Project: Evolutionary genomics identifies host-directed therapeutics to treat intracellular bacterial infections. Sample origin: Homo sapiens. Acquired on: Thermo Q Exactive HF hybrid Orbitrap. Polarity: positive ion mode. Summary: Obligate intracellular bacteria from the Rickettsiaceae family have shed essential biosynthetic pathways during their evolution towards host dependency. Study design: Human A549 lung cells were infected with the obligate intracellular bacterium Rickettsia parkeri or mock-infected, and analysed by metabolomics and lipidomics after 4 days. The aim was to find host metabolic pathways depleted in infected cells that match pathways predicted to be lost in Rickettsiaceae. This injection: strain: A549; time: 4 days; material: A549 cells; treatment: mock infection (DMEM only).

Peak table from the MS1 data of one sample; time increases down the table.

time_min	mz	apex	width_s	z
4.65	715.576	4.7e6	4	1
4.65	636.497	2.7e6	3	-
4.65	1516.057	2.2e6	7	1
4.65	736.584	9.3e6	4	1
4.65	1418.020	5.6e6	4	1
4.65	1480.063	3.1e6	4	-
4.65	730.657	2.1e6	5	-
4.65	730.227	1.7e6	3	-
4.65	1542.069	1.6e6	9	-
4.65	843.593	1.5e6	7	-
4.66	301.796	1.1e7	3	-
4.66	1536.099	8.0e6	8	-
4.66	719.571	6.3e6	3	1
4.66	866.588	4.6e6	8	-
4.66	1394.058	3.3e6	3	1
4.66	760.568	2.3e6	3	-
4.66	756.180	1.6e6	2	-
4.66	857.589	1.4e6	4	-
4.66	886.552	1.3e6	4	-
4.67	704.576	1.1e7	5	-
4.67	766.559	1.1e7	5	1
4.67	730.183	4.7e6	4	1
4.67	1566.063	1.7e6	3	-
4.67	676.526	1.5e6	2	-
4.67	749.533	3.9e6	4	1
4.67	730.879	3.2e6	3	-
4.67	1479.059	3.1e6	4	-
4.67	1592.082	2.3e6	9	-
4.67	810.600	1.9e6	3	-
4.67	832.661	1.9e6	3	-
4.68	1537.102	8.6e6	6	-
4.68	1495.056	3.0e6	5	1
4.68	835.533	2.9e6	4	-
4.68	1498.084	2.6e6	6	1
4.69	852.558	8.8e6	4	1
4.69	1468.034	6.3e6	3	1
4.69	818.570	2.6e6	6	-
4.69	1490.100	2.2e6	7	-
4.69	313.273	2.2e6	6	-
4.69	774.566	1.2e6	8	-
4.69	812.534	1.1e6	2	-
4.70	787.530	6.7e6	12	-
4.70	836.539	2.3e6	5	-
4.71	1505.075	3.0e6	8	-
4.71	929.593	2.7e6	6	1
4.71	1517.063	1.8e6	5	-
4.71	757.733	1.6e6	5	-
4.71	1437.069	1.5e6	2	-
4.72	790.572	8.1e6	6	1
4.72	845.552	2.1e6	4	-
4.72	1419.032	1.5e6	5	-
4.72	392.227	1.4e6	17	-
4.72	752.556	1.4e6	3	-
4.72	748.547	1.4e6	3	-
4.72	857.673	1.3e6	5	-
4.72	748.512	6.7e6	8	1
4.72	757.637	3.0e6	7	-
4.72	1494.060	3.0e6	9	-
4.73	928.590	5.4e6	5	-
4.73	678.542	5.0e6	5	-
4.73	778.535	4.6e6	12	1
4.73	1562.115	4.5e6	5	1
4.73	788.527	3.4e6	10	-
4.73	1506.079	3.3e6	6	-
4.73	1444.042	2.9e6	4	1
4.73	547.472	2.0e6	3	-
4.73	756.161	1.9e6	3	1
4.73	777.555	1.6e6	5	-
4.73	1588.130	1.2e6	5	-
4.74	712.527	2.4e6	6	-
4.74	1533.100	2.3e6	5	-
4.74	756.925	2.3e6	4	-
4.74	1525.104	2.1e6	7	-
4.74	757.492	1.9e6	3	-
4.74	797.529	1.6e6	3	-
4.74	1041.705	1.6e6	4	1
4.74	720.495	1.5e6	3	-
4.75	1531.092	4.9e6	6	-
4.75	728.559	2.4e6	6	1
4.75	726.541	9.2e5	3	-
4.75	679.546	2.3e6	4	-
4.75	348.201	1.6e6	12	-
4.75	611.539	1.5e6	3	-
4.75	907.600	1.5e6	3	-
4.75	814.570	1.3e6	6	-
4.75	1470.081	1.1e6	2	1
4.75	843.658	1.0e6	6	-
4.76	871.569	3.0e6	5	1
4.76	1507.082	1.5e6	6	-
4.76	713.530	1.2e6	3	-
4.77	775.548	1.1e7	6	1
4.77	1024.676	8.9e6	4	1
4.77	834.587	4.8e6	8	1
4.77	1532.097	4.6e6	6	-
4.77	691.574	4.3e6	4	1
4.77	814.607	2.8e6	7	-
4.77	916.590	2.5e6	6	-
4.77	888.599	2.4e6	5	1
4.77	728.522	2.1e6	6	-
4.77	1551.118	1.5e6	3	-
